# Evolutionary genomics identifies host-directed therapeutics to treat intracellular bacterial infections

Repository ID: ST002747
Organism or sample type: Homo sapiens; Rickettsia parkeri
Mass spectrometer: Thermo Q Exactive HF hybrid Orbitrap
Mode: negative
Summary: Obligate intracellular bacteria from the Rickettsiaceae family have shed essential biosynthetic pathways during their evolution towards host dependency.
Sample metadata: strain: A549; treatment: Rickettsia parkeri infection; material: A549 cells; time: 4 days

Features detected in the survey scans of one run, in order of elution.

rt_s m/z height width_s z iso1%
248 505.332 2.7e5 3 - -
248 413.342 6.0e5 3 1 41
248 533.388 3.5e5 3 - -
248 1494.019 1.9e5 5 - -
249 915.600 4.3e5 3 - -
249 754.504 4.1e5 5 1 71
249 626.512 9.7e5 4 1 39
249 778.515 6.9e5 3 1 47
249 827.505 6.9e5 6 - -
249 757.487 5.7e5 8 - -
249 978.596 4.9e5 3 1 62
249 367.244 3.4e5 4 - -
249 1593.046 3.3e5 5 - -
249 826.526 2.8e5 3 - -
249 928.541 2.4e5 3 - -
249 813.491 2.4e5 5 1 64
249 731.472 2.1e5 5 - -
249 1592.041 2.0e5 4 - -
250 783.520 8.0e5 10 - -
250 738.509 7.7e5 3 1 44
250 675.391 5.9e5 10 - -
250 618.422 4.4e5 7 - -
250 634.346 2.2e5 8 - -
250 559.347 2.1e5 9 - -
250 1054.230 4.4e5 2 1 42
250 555.402 4.4e5 3 - -
250 242.176 2.4e5 10 - -
251 726.266 5.2e5 4 1 41
251 828.508 3.8e5 6 - -
251 913.510 3.4e5 4 1 58
251 777.578 2.8e5 6 - -
251 846.621 2.1e5 3 - -
251 820.572 1.3e6 4 1 39
251 717.248 4.9e5 3 - -
251 736.497 3.3e5 4 1 37
251 963.524 2.2e5 4 - -
251 481.331 2.0e5 11 - -
251 763.562 2.0e5 4 - -
251 375.275 1.9e5 2 - -
252 700.258 3.7e5 2 - -
252 714.274 3.1e5 2 - -
252 654.303 2.3e5 3 - -
252 940.569 1.5e6 4 1 47
252 761.518 1.3e6 9 1 32
252 643.435 1.8e6 9 1 42
252 756.483 1.5e6 11 - -
252 684.263 4.7e5 3 - -
252 701.255 3.8e5 3 - -
252 832.572 3.5e5 4 - -
253 706.467 7.3e5 3 1 51
253 823.542 7.2e5 4 1 20
253 1356.799 6.5e5 4 1 82
253 867.540 6.1e5 3 1 54
253 698.279 5.2e5 3 - -
253 586.327 3.1e5 10 - -
253 758.536 2.5e5 6 - -
253 678.472 2.4e5 6 - -
253 729.286 2.1e5 2 - -
253 726.309 2.0e5 2 - -
253 734.500 1.1e6 4 1 44
253 784.521 5.7e5 10 - -
253 485.364 3.6e5 3 - -
253 764.523 2.3e5 3 - -
254 806.499 1.3e6 4 - -
254 693.450 2.7e5 7 - -
254 749.546 2.3e5 3 - -
254 757.316 6.1e5 4 1 32
254 754.341 5.3e5 3 - -
254 740.326 5.2e5 3 1 40
254 745.546 2.4e5 4 - -
254 742.540 2.4e5 4 - -
254 903.562 2.0e5 6 - -
255 645.442 2.4e5 12 - -
255 839.507 2.3e5 4 - -
255 877.522 2.2e5 2 - -
255 785.523 2.2e5 7 - -
255 853.522 7.1e5 4 1 51
255 344.135 5.3e5 39 - -
255 1580.025 2.6e5 5 1 80
255 658.446 2.3e5 3 - -
256 1153.722 6.5e5 3 1 72
256 889.507 3.5e5 3 - -
256 672.416 3.2e5 36 1 46
256 1544.042 8.2e5 5 1 76
256 927.538 4.9e5 4 1 61
256 773.310 2.6e5 4 - -
256 316.104 2.1e5 11 - -
257 437.291 4.1e5 6 - -
257 1505.008 3.2e5 2 1 85
257 871.444 3.1e5 6 - -
257 1518.027 2.3e5 7 1 117
257 896.540 2.0e5 4 - -
257 301.794 8.4e5 5 - -
257 754.465 7.6e5 4 1 53
257 810.536 5.3e5 4 - -
257 1465.972 3.3e5 6 - -
257 830.340 2.8e5 2 - -
257 915.523 6.0e5 5 1 55
257 1591.004 5.4e5 3 1 107
257 770.337 3.7e5 4 - -
